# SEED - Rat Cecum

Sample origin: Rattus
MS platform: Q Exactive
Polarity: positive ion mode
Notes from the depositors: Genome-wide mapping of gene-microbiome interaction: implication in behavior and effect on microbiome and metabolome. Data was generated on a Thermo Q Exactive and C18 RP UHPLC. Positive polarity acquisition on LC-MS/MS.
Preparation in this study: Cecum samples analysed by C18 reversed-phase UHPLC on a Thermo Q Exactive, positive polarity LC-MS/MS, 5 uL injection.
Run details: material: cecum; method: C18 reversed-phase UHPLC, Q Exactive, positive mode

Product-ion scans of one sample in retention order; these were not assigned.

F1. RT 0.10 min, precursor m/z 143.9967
122.019 (28.7)
120.981 (4.7)
120.023 (23.8)
102.970 (21.9)
102.948 (5.7)
97.007 (7.4)
84.960 (100.0)
83.930 (5.6)

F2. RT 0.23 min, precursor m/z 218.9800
218.984 (100.0)
201.974 (2.5)
200.973 (17.1)
191.990 (2.6)
190.988 (20.3)
182.961 (1.0)
172.978 (2.4)
162.994 (3.3)
153.009 (1.4)
134.999 (3.0)
84.960 (5.4)

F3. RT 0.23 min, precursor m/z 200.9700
200.973 (23.3)
191.990 (14.0)
190.988 (100.0)
172.978 (11.5)
162.994 (22.4)
153.010 (9.4)
134.999 (22.5)
129.102 (6.7)
102.970 (5.9)
84.960 (28.3)
72.081 (4.2)

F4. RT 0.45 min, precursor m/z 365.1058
365.103 (100.0)
84.081 (18.9)
70.066 (9.4)

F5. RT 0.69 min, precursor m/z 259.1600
187.075 (100.0)
150.178 (45.5)
145.930 (45.6)
141.921 (46.8)
101.059 (93.8)
84.081 (66.6)
70.065 (68.6)

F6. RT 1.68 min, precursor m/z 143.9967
122.019 (30.5)
120.981 (7.5)
120.023 (29.7)
102.970 (16.2)
97.008 (8.1)
84.960 (100.0)

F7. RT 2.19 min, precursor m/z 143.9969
122.019 (38.9)
120.023 (44.5)
102.970 (18.8)
97.007 (12.5)
84.960 (100.0)

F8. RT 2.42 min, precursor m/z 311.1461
311.144 (100.0)
211.144 (14.0)
202.877 (8.4)
148.923 (7.8)
74.097 (7.0)
70.065 (7.3)

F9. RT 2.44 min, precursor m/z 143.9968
122.019 (47.7)
121.966 (9.8)
120.981 (6.2)
120.024 (45.2)
102.970 (25.2)
97.008 (13.2)
84.960 (100.0)

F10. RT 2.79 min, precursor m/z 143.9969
122.019 (55.8)
121.966 (10.1)
120.981 (6.9)
120.024 (59.3)
102.970 (16.0)
102.013 (6.4)
97.008 (16.7)
84.960 (100.0)

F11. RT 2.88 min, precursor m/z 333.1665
333.168 (46.5)
302.125 (50.8)
291.145 (100.0)
259.119 (36.2)
65.982 (6.9)

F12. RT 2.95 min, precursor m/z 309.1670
309.170 (100.0)
299.009 (7.1)
174.106 (6.7)
62.956 (5.6)

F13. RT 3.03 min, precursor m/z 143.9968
122.019 (63.6)
121.966 (15.7)
120.024 (54.5)
103.055 (4.0)
102.970 (16.7)
97.008 (17.4)
84.960 (100.0)

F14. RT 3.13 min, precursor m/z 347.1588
347.159 (100.0)
329.113 (13.5)
309.156 (7.5)
204.063 (30.7)
171.119 (7.9)
89.971 (7.0)

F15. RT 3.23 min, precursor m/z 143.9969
122.019 (73.9)
121.966 (15.8)
120.024 (66.5)
102.970 (23.1)
102.013 (4.3)
97.008 (23.1)
84.960 (100.0)
60.958 (4.5)

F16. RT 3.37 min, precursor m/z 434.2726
434.272 (100.0)
154.068 (12.6)
143.122 (1.8)
110.096 (3.7)
87.986 (1.8)

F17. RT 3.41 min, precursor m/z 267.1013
267.099 (100.0)
249.150 (5.4)
249.091 (61.9)
244.192 (5.8)
225.092 (40.5)
221.096 (35.0)
221.012 (5.3)
207.081 (9.5)
145.064 (8.9)
107.049 (19.1)

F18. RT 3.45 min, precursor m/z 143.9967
122.019 (63.5)
121.966 (16.4)
120.981 (7.4)
120.023 (40.6)
102.970 (14.6)
97.008 (17.3)
84.960 (100.0)
79.018 (4.1)

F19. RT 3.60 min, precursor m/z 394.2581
394.259 (100.0)
385.052 (14.2)
367.037 (26.1)
310.830 (6.7)
66.940 (5.9)

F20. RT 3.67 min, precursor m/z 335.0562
335.060 (100.0)
279.776 (6.4)
165.940 (5.2)
140.821 (5.8)
119.085 (5.5)
93.070 (6.1)
75.909 (5.0)
66.082 (4.9)

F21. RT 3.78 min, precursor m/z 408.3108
408.314 (100.0)
390.299 (43.4)
372.289 (15.8)
355.263 (60.6)
337.252 (11.2)
281.825 (7.6)
248.265 (10.4)
234.240 (7.8)
199.148 (12.5)
161.132 (15.1)
159.117 (15.1)
145.101 (12.8)
135.116 (7.8)
105.070 (14.5)
81.070 (12.7)

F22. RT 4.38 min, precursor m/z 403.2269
403.225 (100.0)
396.740 (6.9)
339.231 (27.3)
285.754 (6.8)
197.029 (6.6)

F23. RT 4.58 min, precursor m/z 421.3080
421.306 (100.0)
292.172 (6.7)
258.307 (6.9)
207.097 (7.4)
201.163 (11.9)
199.148 (6.8)
192.777 (6.4)
181.178 (5.9)
175.148 (9.0)
173.133 (7.6)
171.117 (9.4)
161.096 (8.4)
159.117 (8.3)
157.102 (6.5)
147.117 (10.1)
145.101 (12.7)
143.086 (7.1)
133.101 (7.7)
131.086 (11.9)
119.085 (8.1)
107.086 (10.4)
105.070 (9.1)
95.086 (11.0)
81.070 (6.3)

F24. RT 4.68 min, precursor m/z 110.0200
96.009 (12.0)
87.004 (100.0)
77.999 (8.2)
67.055 (13.5)

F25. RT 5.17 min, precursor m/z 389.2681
389.269 (100.0)
371.257 (13.3)
360.671 (7.1)
353.248 (11.4)
264.241 (7.3)
253.830 (6.1)
176.001 (5.6)
175.112 (6.5)
159.116 (11.7)
157.101 (8.1)
147.118 (6.1)
133.101 (7.7)
109.135 (4.9)
81.070 (10.5)
70.065 (5.1)
63.970 (4.6)

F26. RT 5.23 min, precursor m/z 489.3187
489.315 (100.0)
471.370 (8.4)
471.306 (47.6)
448.224 (8.6)
429.210 (8.7)
427.319 (37.1)
411.198 (14.0)
224.043 (7.5)
52.072 (5.7)

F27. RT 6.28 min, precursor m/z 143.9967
122.019 (22.8)
121.966 (100.0)
120.965 (8.9)
120.024 (10.0)
103.956 (13.2)
102.970 (4.3)
97.008 (4.3)
88.023 (23.0)
84.960 (37.4)
79.018 (55.1)
70.013 (5.2)
62.929 (14.4)
60.958 (11.0)
56.965 (10.3)

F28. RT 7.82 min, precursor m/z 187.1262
187.123 (100.0)
145.102 (6.9)
122.965 (31.1)
88.022 (50.7)
83.085 (7.2)
76.003 (5.9)

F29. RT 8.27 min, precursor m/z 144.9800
121.966 (100.0)
103.955 (12.6)
62.929 (20.9)

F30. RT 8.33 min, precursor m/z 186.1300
186.127 (100.0)
171.878 (4.9)
145.981 (7.3)
129.088 (4.3)
122.964 (32.9)
120.965 (7.2)
88.021 (11.6)
83.085 (5.6)
59.912 (3.5)

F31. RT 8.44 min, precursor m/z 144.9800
144.982 (4.5)
121.966 (100.0)
103.955 (13.2)
62.929 (20.9)

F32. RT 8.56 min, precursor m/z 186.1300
186.128 (100.0)
166.088 (3.9)
122.964 (31.2)
88.022 (21.7)

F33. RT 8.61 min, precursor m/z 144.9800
144.982 (4.7)
121.966 (100.0)
103.956 (10.7)
62.929 (18.1)

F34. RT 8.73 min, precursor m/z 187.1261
187.123 (100.0)
145.980 (6.7)
122.965 (34.9)
88.022 (37.0)
83.085 (4.3)

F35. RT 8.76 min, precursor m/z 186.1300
186.127 (100.0)
145.981 (5.9)
122.965 (19.2)
121.967 (2.8)
120.965 (10.8)
88.022 (16.2)
83.086 (3.6)
71.937 (2.3)
51.954 (2.1)

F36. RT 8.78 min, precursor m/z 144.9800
121.966 (100.0)
103.955 (12.3)
62.929 (19.5)

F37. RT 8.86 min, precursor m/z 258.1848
258.185 (100.0)
215.132 (5.8)

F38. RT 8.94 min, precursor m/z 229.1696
229.170 (100.0)
229.146 (9.5)
228.233 (17.8)
228.175 (18.1)

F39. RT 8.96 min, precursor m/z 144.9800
121.966 (100.0)
120.965 (6.0)
103.955 (13.1)
62.929 (18.5)

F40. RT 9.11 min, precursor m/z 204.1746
204.175 (33.3)
154.990 (8.9)
131.974 (39.0)
113.964 (100.0)
72.937 (6.1)

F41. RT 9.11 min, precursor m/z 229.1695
229.170 (100.0)
126.099 (3.1)

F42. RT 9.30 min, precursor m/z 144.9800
144.982 (4.6)
121.966 (100.0)
103.956 (13.7)
62.929 (19.0)

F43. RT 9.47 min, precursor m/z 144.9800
121.966 (100.0)
103.956 (13.0)
62.929 (19.3)

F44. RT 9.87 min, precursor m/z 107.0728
107.073 (100.0)
56.986 (4.9)

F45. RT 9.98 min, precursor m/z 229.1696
229.170 (100.0)
221.127 (3.5)
63.412 (2.5)
60.402 (2.6)

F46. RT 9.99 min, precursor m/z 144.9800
121.966 (100.0)
103.956 (11.7)
62.929 (13.8)

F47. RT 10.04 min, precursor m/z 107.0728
107.073 (100.0)
99.906 (6.4)
53.039 (5.9)

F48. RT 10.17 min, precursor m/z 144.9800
121.966 (100.0)
103.955 (13.2)
62.929 (20.9)

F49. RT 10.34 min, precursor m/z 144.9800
144.982 (6.0)
121.966 (100.0)
103.956 (14.8)
62.929 (18.4)

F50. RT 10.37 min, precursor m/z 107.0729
107.073 (100.0)
92.050 (9.0)
79.054 (8.5)

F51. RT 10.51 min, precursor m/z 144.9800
121.966 (100.0)
103.956 (12.1)
62.929 (19.7)
